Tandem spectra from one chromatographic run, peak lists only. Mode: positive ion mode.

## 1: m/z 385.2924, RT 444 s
385.291 <100>
383.328 <12>
115.080 <6>
152.930 <6>
229.123 <6>
382.048 <6>
217.203 <6>
129.052 <6>
199.958 <6>
201.073 <6>
267.939 <6>
170.927 <6>
291.197 <5>
217.980 <5>
245.106 <5>
324.184 <5>
288.203 <5>
237.157 <5>
307.137 <5>
112.120 <5>
213.051 <5>
297.171 <5>
318.826 <5>
183.116 <5>
310.851 <5>
146.967 <5>
235.214 <5>
305.241 <5>
109.026 <5>
133.110 <5>
175.029 <5>
208.902 <5>
317.192 <5>
163.067 <5>
246.854 <5>
247.127 <5>

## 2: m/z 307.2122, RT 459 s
171.015 <100>
137.008 <77>
172.017 <31>
153.004 <22>
155.021 <22>
121.012 <19>
154.005 <19>
157.001 <17>
138.984 <14>
205.106 <12>
139.105 <10>
110.102 <9>
122.996 <9>
172.998 <9>
211.069 <9>
157.021 <9>
122.017 <9>
94.876 <9>
123.018 <9>
139.026 <9>
189.030 <9>
152.948 <8>
113.966 <8>
119.001 <8>
120.978 <8>
206.970 <8>
239.105 <8>
191.044 <8>
200.988 <8>
258.863 <8>
92.980 <8>
123.983 <8>
304.020 <8>
218.962 <7>
74.032 <7>
213.885 <7>

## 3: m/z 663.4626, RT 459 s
663.462 <100>
311.249 <20>
376.314 <15>
459.399 <15>
398.935 <14>
107.966 <14>
368.776 <14>
218.862 <13>
140.959 <13>
216.928 <13>
436.346 <13>
291.221 <13>
393.297 <13>
156.946 <12>
323.182 <12>
358.201 <12>
402.896 <12>
413.341 <12>
219.212 <12>
312.146 <12>
376.188 <11>
390.205 <11>
423.200 <11>
552.239 <11>
421.093 <11>
219.103 <11>
367.186 <11>
376.231 <11>
419.707 <11>
626.500 <11>
606.652 <10>
177.121 <10>
294.293 <10>
526.766 <10>
543.250 <10>
235.095 <10>

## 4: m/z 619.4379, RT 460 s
540.006 <100>
477.990 <57>
619.436 <44>
558.020 <35>
455.987 <27>
475.991 <24>
393.970 <24>
331.955 <18>
415.974 <15>
351.957 <14>
457.980 <13>
413.976 <12>
125.992 <11>
291.935 <11>
289.943 <10>
269.937 <9>
353.956 <8>
541.007 <8>
333.957 <7>
393.293 <7>
373.959 <7>
290.927 <6>
559.023 <6>
352.956 <6>
270.980 <6>
285.951 <6>
168.004 <6>
186.961 <6>
287.947 <6>
478.980 <5>
494.001 <5>
349.962 <5>
414.966 <5>
391.971 <5>
227.990 <5>
248.916 <5>

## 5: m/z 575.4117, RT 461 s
575.413 <100>
245.050 <6>
325.072 <5>
117.072 <5>
258.900 <5>
89.060 <5>
171.057 <5>
368.806 <5>
335.947 <5>
225.094 <4>
161.045 <4>
313.211 <4>
207.030 <4>
259.046 <4>
267.194 <4>
196.917 <4>
249.115 <4>
424.817 <4>
568.322 <4>
573.360 <4>
255.046 <4>
266.866 <4>
545.718 <4>
573.599 <4>
278.028 <4>
355.236 <4>
393.293 <4>
510.572 <4>
170.920 <4>
312.968 <4>
121.063 <4>
230.081 <4>
340.832 <4>
352.274 <4>
180.960 <3>
250.812 <3>

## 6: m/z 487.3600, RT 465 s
487.360 <100>
485.108 <4>
165.089 <4>
74.092 <4>
283.036 <4>
277.038 <3>
116.964 <3>
230.066 <3>
122.069 <3>
198.149 <3>
442.836 <3>
224.926 <3>
188.015 <3>
218.921 <3>
238.915 <3>
384.254 <3>
415.766 <2>
217.189 <2>
260.979 <2>
321.131 <2>
436.753 <2>
145.023 <2>
313.975 <2>
336.238 <2>
274.839 <2>
315.181 <2>
389.784 <2>
479.134 <2>
149.131 <2>
343.218 <2>
360.833 <2>
368.779 <2>
378.257 <2>
449.091 <2>
266.908 <2>
344.172 <2>

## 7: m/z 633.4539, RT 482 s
633.453 <100>
597.506 <9>
301.209 <8>
183.119 <6>
373.235 <6>
314.289 <5>
355.821 <5>
304.273 <5>
565.307 <5>
620.672 <5>
403.279 <5>
111.114 <5>
158.962 <5>
237.942 <5>
278.921 <5>
379.090 <5>
413.261 <5>
262.181 <5>
313.197 <5>
325.198 <5>
366.067 <5>
223.150 <5>
199.152 <4>
277.177 <4>
301.139 <4>
359.222 <4>
208.877 <4>
381.757 <4>
476.111 <4>
393.296 <4>
548.043 <4>
360.878 <4>
240.827 <4>
525.107 <4>
165.925 <4>
543.302 <4>

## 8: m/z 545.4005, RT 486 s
545.400 <100>
329.388 <3>
285.694 <3>
337.179 <3>
185.892 <3>
133.089 <3>
184.891 <3>
404.090 <3>
192.211 <3>
362.159 <3>
205.184 <2>
206.887 <2>
274.832 <2>
318.188 <2>
534.869 <2>
240.191 <2>
255.901 <2>
375.206 <2>
459.051 <2>
204.965 <2>
270.078 <2>
429.069 <2>
158.960 <2>
240.851 <2>
455.123 <2>
138.908 <2>
196.075 <2>
365.124 <2>
491.766 <2>
540.049 <2>
302.936 <2>
464.034 <2>
137.140 <2>
209.978 <2>
499.698 <2>
273.180 <2>

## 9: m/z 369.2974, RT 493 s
369.297 <100>
111.045 <12>
105.071 <11>
177.166 <11>
184.890 <11>
128.973 <11>
205.192 <11>
241.012 <11>
130.940 <10>
217.101 <10>
102.969 <10>
187.005 <10>
201.059 <10>
211.057 <10>
210.881 <10>
165.035 <9>
253.942 <9>
146.950 <9>
204.220 <9>
207.122 <9>
127.005 <9>
152.935 <9>
213.089 <9>
173.005 <9>
265.177 <9>
289.995 <9>
159.121 <9>
191.185 <9>
116.969 <9>
144.994 <8>
228.047 <8>
119.083 <8>
193.020 <8>
215.029 <8>
345.213 <8>
355.209 <8>

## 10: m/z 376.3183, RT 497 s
376.316 <100>
135.004 <13>
260.099 <12>
167.993 <12>
249.919 <12>
331.969 <11>
332.135 <11>
250.176 <10>
198.849 <10>
366.801 <10>
361.169 <9>
170.969 <9>
305.213 <9>
305.821 <9>
109.097 <9>
184.880 <9>
300.119 <9>
317.196 <9>
159.121 <8>
145.014 <8>
262.023 <8>
164.919 <7>
335.171 <7>
211.069 <7>
318.071 <7>
329.135 <7>
173.026 <7>
196.948 <7>
295.167 <6>
185.137 <6>
203.181 <5>
313.197 <5>

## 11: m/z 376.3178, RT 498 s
376.316 <100>
142.972 <18>
133.969 <14>
249.932 <14>
184.882 <12>
254.139 <12>
132.989 <12>
197.066 <12>
262.230 <12>
183.044 <11>
115.963 <11>
170.964 <11>
374.223 <11>
290.838 <11>
356.222 <11>
337.870 <10>
151.149 <10>
307.869 <10>
125.092 <10>
331.057 <10>
238.838 <10>
342.795 <10>
105.035 <9>
108.088 <9>
134.977 <9>
175.014 <9>
259.055 <9>
149.008 <9>
314.874 <9>
374.394 <9>
263.816 <9>
297.144 <9>
254.995 <8>
135.113 <8>
287.101 <8>
172.089 <8>

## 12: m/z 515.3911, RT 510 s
515.391 <100>
257.250 <3>
259.126 <3>
90.982 <3>
259.097 <3>
399.178 <2>
361.933 <2>
280.926 <2>
151.949 <2>
182.917 <2>
432.808 <2>
308.124 <2>
493.169 <2>
212.904 <2>
487.526 <2>
239.235 <2>
356.244 <2>
370.236 <2>
196.861 <2>
444.075 <2>
80.948 <2>
133.083 <2>
302.213 <2>
203.045 <2>
293.754 <2>
303.137 <2>
334.022 <2>
327.870 <2>
241.024 <2>
347.022 <2>
449.226 <2>
450.107 <2>
471.239 <2>
477.396 <2>
152.997 <2>
280.893 <2>

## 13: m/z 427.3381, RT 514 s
427.339 <100>
242.846 <4>
173.099 <4>
301.222 <4>
210.094 <3>
425.323 <3>
425.286 <3>
229.012 <3>
246.053 <3>
364.896 <3>
82.946 <3>
269.892 <3>
286.004 <3>
139.138 <3>
183.122 <3>
403.263 <3>
151.993 <3>
168.883 <3>
167.952 <3>
346.182 <3>
141.145 <3>
423.786 <3>
158.965 <3>
325.826 <3>
260.998 <3>
334.167 <3>
110.106 <3>
244.845 <3>
297.806 <3>
173.133 <3>
177.000 <3>
189.006 <3>
171.011 <3>
390.213 <3>
425.453 <2>
174.053 <2>

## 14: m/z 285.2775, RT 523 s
235.905 <100>
208.885 <94>
215.887 <77>
210.878 <74>
89.082 <71>
107.086 <71>
239.885 <71>
100.956 <70>
283.229 <70>
78.012 <69>
171.083 <63>
114.991 <61>
130.954 <59>
186.185 <59>
176.152 <58>
230.894 <58>
246.900 <56>
232.885 <54>
202.875 <53>
135.972 <52>
163.143 <52>
248.912 <52>
138.899 <50>
145.014 <49>
186.223 <49>
212.872 <49>
72.081 <48>
97.102 <48>
103.094 <48>
191.006 <48>
203.890 <48>
101.985 <47>
102.091 <47>
204.865 <47>
211.132 <47>
233.903 <46>

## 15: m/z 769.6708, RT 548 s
769.670 <100>
179.001 <55>
229.002 <51>
213.007 <40>
214.985 <30>
198.010 <28>
281.101 <26>
247.010 <26>
194.998 <25>
199.009 <20>
197.009 <17>
435.281 <16>
210.991 <15>
263.092 <15>
449.293 <15>
215.021 <14>
231.019 <14>
118.999 <13>
248.990 <13>
329.240 <13>
232.999 <13>
164.987 <13>
268.092 <13>
198.989 <12>
253.100 <11>
287.812 <11>
229.036 <11>
212.944 <11>
216.931 <10>
180.009 <10>
225.022 <10>
153.174 <10>
196.977 <10>
249.046 <9>
341.776 <9>
220.005 <9>

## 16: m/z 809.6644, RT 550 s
809.664 <100>
770.663 <3>
771.688 <2>
429.167 <2>
198.009 <2>
591.849 <2>
769.683 <2>
472.906 <2>
772.658 <2>
796.174 <2>
649.750 <1>
779.144 <1>
216.994 <1>
338.305 <1>
477.178 <1>
386.690 <1>
229.006 <1>
793.646 <1>
801.894 <1>
517.926 <1>
788.731 <1>
290.198 <1>
473.331 <1>
505.107 <1>
595.850 <1>
677.417 <1>
544.734 <1>
384.879 <1>
807.695 <1>
453.259 <1>
569.346 <1>
578.227 <1>
701.911 <1>
804.192 <1>
807.500 <1>
252.888 <1>

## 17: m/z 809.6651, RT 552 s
809.664 <100>
807.659 <2>
769.663 <2>
475.304 <2>
436.060 <1>
195.000 <1>
513.564 <1>
200.012 <1>
301.112 <1>
801.697 <1>
145.014 <1>
311.164 <1>
412.239 <1>
140.893 <1>
179.008 <1>
342.790 <1>
387.798 <1>
441.304 <1>
598.726 <1>
501.335 <1>
224.024 <1>
786.990 <1>
127.844 <1>
290.876 <1>
292.835 <1>
733.001 <1>
754.354 <1>
539.426 <1>
748.398 <1>
255.964 <1>
287.701 <1>
401.258 <1>
449.180 <1>
753.099 <1>
756.053 <1>
344.767 <1>

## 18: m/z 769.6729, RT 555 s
769.670 <100>
213.008 <47>
198.992 <32>
229.003 <31>
194.996 <31>
214.986 <30>
197.012 <26>
178.999 <19>
435.281 <18>
215.986 <18>
229.998 <17>
196.971 <12>
192.980 <11>
180.980 <10>
210.993 <10>
195.997 <9>
223.028 <9>
200.997 <9>
519.386 <9>
180.002 <9>
437.290 <8>
231.018 <8>
277.214 <8>
198.008 <8>
217.001 <8>
165.989 <8>
174.163 <8>
199.989 <8>
248.994 <8>
295.826 <7>
272.048 <7>
247.010 <7>
344.794 <7>
164.988 <7>
384.185 <7>
436.283 <7>

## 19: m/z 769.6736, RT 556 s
769.674 <100>
197.010 <49>
229.003 <48>
194.996 <40>
214.987 <35>
247.009 <33>
213.006 <30>
210.989 <29>
284.084 <25>
179.004 <23>
180.005 <20>
198.990 <19>
281.068 <18>
180.999 <17>
321.242 <17>
451.282 <17>
267.086 <15>
284.816 <14>
195.997 <14>
449.293 <14>
249.076 <13>
215.991 <12>
343.221 <12>
234.073 <12>
272.111 <11>
164.989 <11>
300.105 <11>
435.274 <11>
196.975 <11>
181.982 <10>
399.220 <10>
263.245 <10>
214.040 <10>
281.108 <10>
223.029 <10>
149.095 <10>

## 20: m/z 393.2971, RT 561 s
149.023 <100>
393.298 <29>
171.000 <14>
150.025 <12>
199.029 <10>
99.854 <10>
121.046 <9>
187.011 <9>
148.991 <9>
184.005 <9>
137.893 <8>
243.066 <8>
279.159 <8>
121.025 <8>
273.085 <8>
120.079 <8>
125.963 <8>
134.095 <8>
149.044 <8>
174.989 <8>
143.003 <7>
119.085 <7>
170.003 <7>
313.218 <7>
130.127 <7>
173.005 <7>
251.087 <7>
144.976 <7>
171.143 <7>
235.840 <7>
267.152 <7>
116.985 <6>
171.031 <6>
227.177 <6>
215.990 <6>
221.112 <6>

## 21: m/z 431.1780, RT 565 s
431.177 <100>
121.964 <10>
416.148 <9>
415.144 <8>
401.130 <7>
164.984 <7>
211.893 <7>
230.211 <6>
131.964 <6>
293.240 <6>
117.070 <5>
213.089 <5>
89.064 <5>
206.105 <5>
184.887 <5>
287.205 <5>
210.988 <5>
351.354 <5>
110.953 <5>
133.965 <5>
195.008 <5>
180.978 <5>
101.067 <5>
333.278 <5>
174.137 <4>
187.021 <4>
228.999 <4>
177.090 <4>
292.098 <4>
135.125 <4>
159.121 <4>
303.213 <4>
105.951 <4>
231.053 <4>
287.121 <4>
287.181 <4>

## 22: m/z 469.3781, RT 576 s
469.385 <100>
287.176 <24>
162.906 <9>
439.826 <9>
184.890 <9>
107.084 <8>
239.118 <8>
439.142 <8>
319.805 <8>
235.895 <8>
255.898 <8>
284.275 <8>
343.259 <8>
123.051 <8>
336.796 <8>
194.079 <7>
167.996 <7>
319.875 <7>
460.662 <7>
301.205 <7>
335.153 <7>
155.863 <7>
264.847 <7>
300.013 <7>
317.044 <7>
421.432 <7>
180.890 <6>
237.081 <6>
284.811 <6>
131.082 <6>
368.689 <6>
124.090 <6>
304.110 <6>
424.744 <6>
300.081 <6>
374.263 <6>

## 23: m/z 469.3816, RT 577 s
469.384 <100>
287.182 <22>
467.450 <14>
202.146 <12>
408.787 <12>
124.092 <12>
467.368 <11>
91.058 <11>
191.179 <11>
288.798 <11>
384.111 <11>
161.136 <11>
161.012 <11>
462.440 <10>
149.047 <10>
201.186 <10>
208.954 <10>
233.006 <10>
212.075 <10>
244.173 <10>
433.818 <10>
143.984 <10>
287.212 <10>
201.017 <9>
328.249 <9>
123.117 <9>
186.823 <9>
425.310 <9>
214.261 <9>
273.792 <9>
467.312 <9>
148.986 <8>
172.123 <8>
167.036 <8>
184.885 <8>
347.008 <8>

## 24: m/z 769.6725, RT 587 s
769.673 <100>
229.001 <49>
194.996 <45>
179.001 <38>
213.007 <37>
197.012 <30>
214.984 <28>
210.989 <20>
247.010 <19>
198.992 <18>
435.277 <17>
164.988 <16>
229.998 <14>
283.093 <13>
214.008 <12>
180.982 <12>
267.090 <12>
232.992 <11>
217.003 <11>
281.107 <10>
231.000 <10>
449.291 <10>
450.382 <10>
223.029 <9>
263.092 <9>
437.276 <9>
677.609 <8>
195.996 <8>
198.009 <8>
196.981 <8>
453.293 <8>
180.000 <8>
451.282 <7>
215.027 <7>
436.273 <7>
215.984 <6>

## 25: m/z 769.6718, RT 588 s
769.668 <100>
229.002 <53>
213.007 <31>
179.003 <30>
194.997 <23>
197.011 <21>
180.982 <14>
210.989 <14>
435.275 <14>
164.984 <14>
198.993 <11>
281.108 <11>
223.026 <10>
249.003 <10>
198.011 <10>
247.012 <9>
214.989 <9>
196.973 <9>
232.993 <9>
230.004 <9>
179.998 <8>
449.301 <8>
192.980 <8>
195.995 <8>
451.285 <7>
197.973 <7>
215.978 <7>
231.007 <7>
214.009 <7>
248.009 <7>
297.099 <7>
267.086 <6>
417.268 <6>
321.237 <6>
436.279 <6>
182.979 <6>

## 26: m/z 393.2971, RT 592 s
149.024 <100>
134.099 <73>
170.995 <58>
167.010 <49>
391.215 <47>
322.251 <46>
247.246 <42>
116.969 <41>
334.167 <41>
115.965 <40>
262.107 <39>
148.087 <39>
197.098 <38>
287.020 <38>
90.980 <37>
324.267 <37>
184.988 <36>
95.083 <36>
262.149 <36>
295.225 <36>
285.047 <34>
173.008 <34>
237.118 <33>
142.998 <32>
147.008 <31>
150.026 <31>
130.161 <31>
199.026 <31>
134.903 <30>
191.906 <30>
391.271 <30>
168.037 <29>
185.050 <29>
157.016 <28>
177.119 <28>
361.192 <28>

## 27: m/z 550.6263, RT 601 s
550.626 <100>
299.354 <6>
107.970 <6>
193.188 <5>
338.155 <5>
123.999 <5>
381.154 <4>
445.396 <4>
208.179 <4>
254.066 <4>
548.511 <4>
307.088 <4>
298.345 <4>
439.313 <4>
272.166 <4>
416.103 <4>
543.270 <4>
242.846 <3>
183.173 <3>
394.343 <3>
548.420 <3>
189.162 <3>
264.252 <3>
319.225 <3>
265.258 <3>
304.259 <3>
502.506 <3>
404.222 <3>
409.286 <3>
213.177 <3>
254.101 <3>
547.412 <3>
279.160 <3>
249.144 <3>
440.702 <3>
268.209 <3>

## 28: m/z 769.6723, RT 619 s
769.672 <100>
229.002 <50>
210.988 <31>
213.008 <28>
194.994 <19>
179.001 <16>
214.986 <14>
247.012 <13>
196.981 <12>
436.286 <11>
198.991 <11>
435.282 <11>
197.011 <10>
180.985 <10>
281.110 <9>
249.087 <9>
180.003 <9>
198.009 <9>
299.074 <9>
766.811 <8>
53.908 <8>
449.306 <8>
571.384 <8>
239.007 <7>
360.252 <7>
133.090 <7>
199.991 <6>
215.984 <6>
340.781 <6>
517.406 <6>
468.288 <6>
181.986 <6>
167.934 <6>
259.056 <6>
154.812 <6>
547.857 <6>

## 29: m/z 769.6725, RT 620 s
769.673 <100>
229.003 <57>
213.007 <36>
197.012 <36>
247.010 <31>
435.273 <25>
179.001 <25>
210.993 <24>
198.994 <22>
267.094 <19>
283.083 <18>
214.989 <16>
182.981 <15>
230.000 <15>
214.007 <14>
232.994 <13>
281.105 <12>
198.008 <12>
200.984 <12>
180.982 <11>
449.287 <11>
504.335 <10>
767.894 <10>
164.987 <10>
109.103 <10>
215.019 <9>
194.996 <9>
367.205 <9>
289.089 <8>
196.975 <8>
186.131 <8>
268.091 <8>
309.214 <8>
297.108 <8>
333.169 <8>
282.112 <7>

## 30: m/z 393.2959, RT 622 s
134.097 <100>
149.026 <26>
130.157 <21>
393.300 <18>
131.007 <17>
189.011 <17>
135.098 <16>
310.130 <16>
323.144 <14>
195.103 <14>
313.163 <14>
352.671 <14>
257.184 <13>
116.986 <13>
323.256 <13>
121.028 <13>
170.990 <13>
172.121 <13>
103.128 <12>
355.244 <12>
296.155 <11>
312.041 <11>
101.061 <11>
277.141 <11>
391.369 <11>
152.150 <10>
226.223 <10>
285.305 <10>
167.037 <10>
350.196 <10>
261.165 <10>
167.993 <10>
211.020 <10>
377.292 <10>
391.321 <10>
148.116 <9>

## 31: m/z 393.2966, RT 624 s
134.096 <100>
149.026 <97>
393.297 <66>
355.248 <46>
132.987 <36>
195.078 <32>
308.746 <32>
106.058 <31>
150.073 <31>
323.264 <31>
337.272 <30>
290.192 <28>
380.268 <28>
167.993 <28>
325.263 <27>
158.958 <26>
332.027 <26>
283.904 <24>
308.236 <24>
120.077 <23>
74.943 <22>
183.149 <22>
346.090 <22>
391.290 <22>
199.060 <22>
135.847 <21>
281.167 <21>
199.001 <21>
211.144 <21>
90.974 <20>
253.172 <20>
284.292 <20>
322.255 <20>
158.993 <20>
391.349 <20>
358.233 <19>

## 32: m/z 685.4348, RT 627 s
685.436 <100>
151.139 <15>
167.144 <13>
395.244 <12>
483.204 <11>
371.323 <11>
636.437 <10>
113.129 <10>
683.740 <10>
373.406 <10>
633.421 <10>
352.984 <9>
350.237 <9>
572.259 <9>
199.150 <9>
541.376 <9>
489.385 <9>
271.161 <9>
169.103 <8>
327.216 <8>
532.330 <8>
442.214 <8>
609.324 <8>
647.457 <8>
682.404 <8>
355.255 <7>
475.301 <7>
131.031 <7>
683.048 <7>
681.729 <7>
311.297 <7>
675.076 <6>
496.256 <6>
683.688 <6>
682.742 <6>
683.636 <6>

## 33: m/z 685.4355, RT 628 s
685.437 <100>
497.284 <8>
210.114 <8>
89.066 <6>
369.002 <6>
183.165 <5>
392.325 <5>
503.139 <5>
683.538 <5>
113.133 <5>
647.270 <5>
415.098 <5>
608.407 <5>
285.245 <4>
440.197 <4>
125.130 <4>
258.161 <4>
320.184 <4>
683.599 <4>
190.896 <4>
299.225 <4>
666.445 <4>
670.502 <4>
328.220 <4>
496.269 <4>
609.383 <4>
305.325 <4>
326.070 <4>
413.277 <4>
495.406 <4>
682.506 <4>
179.149 <3>
183.184 <3>
553.341 <3>
615.523 <3>
683.427 <3>

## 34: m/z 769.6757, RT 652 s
769.674 <100>
228.999 <35>
281.106 <22>
180.981 <22>
194.997 <21>
197.012 <20>
213.011 <19>
210.992 <18>
179.003 <18>
232.995 <16>
196.972 <12>
435.275 <12>
214.987 <11>
699.976 <11>
248.019 <10>
267.088 <10>
165.987 <9>
179.995 <9>
230.980 <9>
284.266 <9>
263.100 <8>
198.997 <8>
126.091 <8>
198.009 <8>
505.426 <8>
200.983 <8>
211.992 <8>
249.076 <8>
214.014 <7>
285.104 <7>
518.384 <7>
149.130 <7>
173.155 <7>
232.006 <7>
449.291 <7>
155.020 <7>

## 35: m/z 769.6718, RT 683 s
769.674 <100>
197.010 <32>
214.986 <29>
179.001 <25>
213.004 <23>
194.996 <21>
164.989 <20>
198.010 <16>
263.099 <16>
435.290 <16>
261.009 <13>
198.993 <13>
281.104 <13>
180.995 <12>
436.279 <12>
755.678 <12>
520.350 <11>
216.998 <11>
233.192 <11>
283.086 <10>
763.035 <10>
205.014 <10>
311.308 <10>
269.106 <10>
297.108 <10>
197.976 <9>
677.626 <9>
165.987 <9>
229.005 <9>
215.984 <9>
219.031 <9>
297.279 <9>
196.979 <9>
160.040 <8>
449.295 <8>
230.000 <8>

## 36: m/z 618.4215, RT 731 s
475.992 <100>
135.086 <78>
415.988 <76>
191.958 <74>
557.998 <67>
289.948 <59>
349.958 <58>
287.954 <51>
394.087 <51>
455.973 <51>
133.083 <49>
477.990 <49>
247.931 <48>
333.943 <46>
393.973 <46>
540.011 <46>
451.142 <44>
253.142 <43>
254.939 <43>
618.427 <43>
436.971 <42>
540.988 <42>
615.459 <42>
351.954 <37>
395.972 <37>
457.974 <37>
331.948 <36>
615.494 <35>
413.964 <34>
616.416 <32>
413.980 <24>

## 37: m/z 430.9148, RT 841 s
268.062 <100>
90.977 <55>
293.055 <47>
309.088 <33>
334.084 <30>
158.963 <29>
252.029 <26>
352.111 <25>
391.145 <24>
251.037 <22>
227.035 <22>
350.115 <20>
270.060 <18>
294.060 <17>
109.103 <15>
269.064 <15>
292.066 <13>
140.954 <13>
80.952 <12>
295.099 <12>
253.031 <12>
333.095 <11>
362.809 <11>
124.089 <11>
235.996 <11>
107.049 <11>
339.070 <11>
105.888 <10>
270.108 <10>
295.054 <10>
374.785 <10>
260.026 <10>
181.000 <10>
393.136 <10>
428.168 <10>
346.150 <9>

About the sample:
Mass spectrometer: maXis
Method: maXis, positive mode
Dose: 1nM
Run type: standard
Material: 137 standards mixture
Title: 137 Standards maXis No Background Positive
